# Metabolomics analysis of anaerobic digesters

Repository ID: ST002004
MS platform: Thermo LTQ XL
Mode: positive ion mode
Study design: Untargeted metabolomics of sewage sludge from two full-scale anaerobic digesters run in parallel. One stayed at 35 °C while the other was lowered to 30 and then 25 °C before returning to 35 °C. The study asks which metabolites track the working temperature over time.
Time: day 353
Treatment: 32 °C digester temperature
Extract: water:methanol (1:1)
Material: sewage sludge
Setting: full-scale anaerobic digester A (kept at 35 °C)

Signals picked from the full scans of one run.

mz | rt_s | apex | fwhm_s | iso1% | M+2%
270.094 | 584 | 8.8e3 | 15 | - | -
81.044 | 584 | 8.3e3 | 13 | - | -
305.047 | 585 | 1.0e5 | 18 | - | -
322.073 | 585 | 6.1e4 | 18 | - | -
164.106 | 585 | 5.0e4 | 24 | - | -
180.978 | 585 | 4.2e4 | 57 | - | -
309.098 | 585 | 3.3e4 | 6 | - | -
316.063 | 585 | 3.1e4 | 14 | - | -
334.054 | 585 | 3.1e4 | 12 | - | -
609.175 | 585 | 2.8e4 | 13 | - | -
343.003 | 585 | 2.4e4 | 11 | - | -
164.103 | 585 | 2.0e4 | 11 | - | -
345.170 | 585 | 2.0e4 | 23 | - | -
286.098 | 585 | 1.9e4 | 12 | - | -
435.250 | 585 | 1.5e4 | 14 | - | -
307.043 | 585 | 1.2e4 | 12 | - | -
430.302 | 585 | 1.1e4 | 10 | - | -
286.254 | 585 | 1.1e4 | 40 | - | -
193.142 | 585 | 8.7e3 | 19 | - | -
525.866 | 585 | 8.1e3 | 9 | - | -
221.095 | 585 | 8.0e3 | 12 | - | -
349.084 | 586 | 4.5e4 | 16 | - | -
105.042 | 586 | 2.2e4 | 8 | - | -
419.276 | 586 | 1.4e4 | 23 | - | -
83.060 | 586 | 9.3e3 | 28 | - | -
205.118 | 587 | 1.1e4 | 13 | - | -
98.975 | 588 | 8.2e3 | 18 | - | -
398.001 | 588 | 7.8e3 | 6 | - | -
178.125 | 589 | 3.7e4 | 45 | - | -
384.082 | 589 | 2.7e4 | 38 | - | -
260.160 | 589 | 2.0e4 | 21 | - | -
308.095 | 590 | 2.9e5 | 38 | - | -
268.098 | 590 | 3.7e4 | 13 | - | -
189.123 | 590 | 3.3e4 | 11 | - | -
81.987 | 590 | 2.9e4 | 10 | - | -
183.047 | 590 | 1.5e4 | 22 | - | -
299.036 | 590 | 1.1e4 | 14 | - | -
246.145 | 590 | 1.1e4 | 6 | - | -
324.076 | 590 | 9.4e3 | 9 | - | -
243.287 | 590 | 9.1e3 | 5 | - | -
